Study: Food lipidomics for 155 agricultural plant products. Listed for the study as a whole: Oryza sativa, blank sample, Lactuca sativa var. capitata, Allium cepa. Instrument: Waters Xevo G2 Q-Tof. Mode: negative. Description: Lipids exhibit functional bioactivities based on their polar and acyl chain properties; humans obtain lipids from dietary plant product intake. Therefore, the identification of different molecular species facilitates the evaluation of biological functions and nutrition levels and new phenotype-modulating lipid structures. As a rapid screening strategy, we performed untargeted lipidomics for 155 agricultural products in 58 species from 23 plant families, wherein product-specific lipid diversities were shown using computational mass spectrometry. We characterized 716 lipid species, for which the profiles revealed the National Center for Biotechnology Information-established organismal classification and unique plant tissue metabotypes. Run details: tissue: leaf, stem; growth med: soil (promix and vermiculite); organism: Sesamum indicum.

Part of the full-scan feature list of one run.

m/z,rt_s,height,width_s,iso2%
851.495,147,2.9e2,1,-
413.296,147,1.7e2,2,-
142.882,147,1.5e2,2,-
115.918,147,1.2e2,1,-
142.040,147,2.0e2,1,-
736.348,148,3.8e2,2,-
662.410,148,2.5e2,1,-
144.926,148,1.9e2,10,-
109.040,148,5.9e2,13,-
789.513,148,2.3e2,3,-
123.056,148,1.9e2,2,-
1181.753,148,4.2e2,6,-
858.517,148,4.1e2,10,-
130.042,148,1.8e2,3,-
730.263,150,6.2e2,4,-
322.715,150,4.9e2,9,-
1180.748,150,3.2e2,8,-
144.885,150,1.5e2,11,-
457.323,152,5.7e2,9,-
721.201,154,3.6e2,8,-
788.255,154,2.9e2,11,-
1350.835,154,2.8e2,9,-
1349.850,156,4.2e2,10,-
1160.730,156,3.4e2,8,-
662.217,157,6.5e2,6,-
142.885,157,3.1e2,10,-
628.322,157,3.1e2,10,-
744.280,157,2.3e2,10,-
116.928,157,1.9e2,10,-
525.341,157,1.5e2,8,-
453.338,157,5.4e2,2,-
694.466,157,4.7e2,8,-
868.503,157,2.9e2,3,-
821.513,157,1.2e2,3,-
123.056,158,2.8e2,1,-
843.495,158,1.8e2,2,-
855.503,158,2.3e2,11,-
401.297,158,3.1e2,3,-
841.487,158,4.2e2,1,-
734.467,158,2.3e2,4,-
865.508,158,1.9e2,3,-
219.845,159,3.9e2,3,-
201.802,159,1.1e2,2,-
221.839,160,4.7e2,1,-
199.806,160,3.7e2,3,-
748.485,160,2.8e2,2,-
122.035,160,1.1e2,2,-
723.465,160,3.5e2,2,-
1146.994,160,2.7e2,2,-
485.345,160,4.1e2,2,-
121.038,160,2.4e2,2,-
676.231,161,5.7e2,3,-
592.339,161,2.3e2,2,-
805.516,161,2.1e2,4,-
133.013,161,1.2e2,3,-
719.185,161,5.4e2,2,-
598.323,161,4.2e2,2,-
142.887,161,3.4e2,2,-
217.074,161,2.8e2,3,-
687.264,161,2.3e2,3,-
884.523,161,1.7e2,1,-
670.368,161,1.3e2,2,-
694.470,161,1.2e2,3,-
967.544,162,3.8e2,2,-
858.549,162,3.0e2,2,-
744.263,162,2.4e2,2,-
852.522,162,2.2e2,2,-
1070.234,162,2.2e2,2,-
949.567,162,1.9e2,1,-
318.721,162,1.1e2,3,-
1087.673,162,3.8e2,3,-
1137.664,162,3.2e2,2,-
655.222,162,2.4e2,2,-
1014.552,162,4.4e2,1,-
701.222,162,3.5e2,3,-
769.463,162,2.3e2,2,-
162.838,162,2.2e2,5,-
1525.910,162,3.4e2,3,-
1511.916,162,2.5e2,2,-
144.881,162,2.5e2,2,-
111.009,163,4.7e2,3,-
558.334,163,4.3e2,4,-
646.427,163,2.7e2,5,-
635.395,163,3.9e2,3,-
338.279,163,3.7e2,1,-
1003.531,163,3.5e2,2,-
255.829,163,1.8e2,1,-
199.804,163,6.9e2,7,-
732.455,163,1.9e2,3,-
1111.545,163,1.6e2,2,-
832.494,163,2.9e2,2,-
678.215,163,1.9e2,2,-
109.043,164,4.9e2,4,-
144.925,164,3.8e2,6,-
1012.539,164,1.5e2,2,-
1003.549,164,4.4e2,1,-
778.198,164,2.2e2,4,-
987.544,164,5.0e2,2,-
949.557,164,3.8e2,3,-
1065.552,164,2.7e2,2,-
642.308,164,1.5e2,4,-
1049.550,164,4.7e2,2,-
645.418,164,4.5e2,5,-
840.518,164,3.4e2,2,-
160.843,164,2.9e2,1,-
595.310,164,2.2e2,3,-
134.036,164,1.7e2,4,-
731.445,164,1.7e2,2,-
514.354,165,5.0e2,4,-
618.165,165,4.7e2,2,-
969.572,165,3.5e2,2,-
752.435,165,2.4e2,2,-
620.166,165,4.1e2,2,-
320.720,165,2.9e2,7,-
723.182,165,2.4e2,2,-
1117.696,165,1.5e2,2,-
669.368,165,1.2e2,2,-
865.509,165,1.2e2,1,-
630.261,165,7.0e2,1,-
676.232,165,5.0e2,3,-
887.545,165,3.8e2,2,-
995.551,165,3.2e2,2,-
162.841,165,2.1e2,5,-
425.328,165,2.6e2,3,-
694.165,165,1.9e2,2,-
593.303,165,1.9e2,2,-
1116.669,166,6.2e2,1,-
529.346,166,3.4e2,3,-
324.712,166,2.5e2,3,-
648.238,166,2.3e2,3,-
313.275,166,2.1e2,2,-
627.310,166,1.6e2,2,-
106.042,166,1.4e2,2,-
721.183,166,5.4e2,2,-
847.487,166,3.0e2,2,-
832.506,166,6.3e2,2,-
656.209,166,3.3e2,2,-
299.204,167,4.0e2,2,-
144.874,167,1.9e2,3,-
182.840,167,1.8e2,4,-
116.930,167,2.7e2,4,-
926.459,167,1.7e2,5,-
829.479,168,4.3e2,4,-
847.516,168,3.9e2,5,-
860.413,168,2.7e2,3,-
671.467,168,1.9e2,4,-
101.934,168,1.7e2,4,-
439.301,168,1.3e2,5,-
849.537,168,5.5e2,2,-
219.845,169,5.9e2,7,-
221.847,169,2.7e2,2,-
155.867,169,1.1e2,5,-
880.434,169,1.1e2,3,-
142.886,169,3.2e2,2,-
159.976,169,1.6e2,6,-
855.502,169,1.6e2,2,-
645.426,169,3.8e2,3,-
160.839,169,2.9e2,2,-
123.060,169,1.5e2,2,-
902.558,169,1.5e2,2,-
850.536,169,1.3e2,2,-
219.847,170,5.1e2,2,-
144.883,170,3.1e2,2,-
926.564,170,1.5e2,2,-
832.507,170,3.7e2,2,-
800.503,170,2.8e2,2,-
109.039,170,6.9e2,7,-
221.844,170,5.2e2,3,-
200.857,170,1.3e2,1,-
848.531,170,4.2e2,3,-
874.554,170,3.0e2,3,-
830.520,171,3.5e2,3,-
101.933,171,2.5e2,3,-
111.003,171,1.4e2,2,-
664.457,171,5.4e2,3,-
146.880,171,1.6e2,2,-
690.440,171,6.5e2,1,-
745.482,171,3.5e2,3,-
299.199,171,2.1e2,2,-
324.717,171,1.8e2,4,-
182.834,171,1.7e2,4,-
788.511,172,4.3e2,3,-
838.520,172,3.2e2,4,-
255.826,172,2.5e2,3,-
122.032,172,1.7e2,1,-
691.451,172,4.6e2,2,-
774.511,172,5.1e2,2,-
853.507,172,1.2e2,2,-
829.474,172,1.2e2,2,-
195.810,173,5.9e2,8,-
944.594,173,4.5e2,5,-
109.039,173,6.5e2,3,-
595.358,173,3.2e2,2,-
148.053,173,1.3e2,6,-
109.042,173,4.9e2,1,-
111.008,173,4.1e2,5,-
690.250,173,6.4e2,7,-
256.236,173,2.3e2,4,-
612.339,173,2.2e2,7,-
1226.650,174,4.9e2,4,-
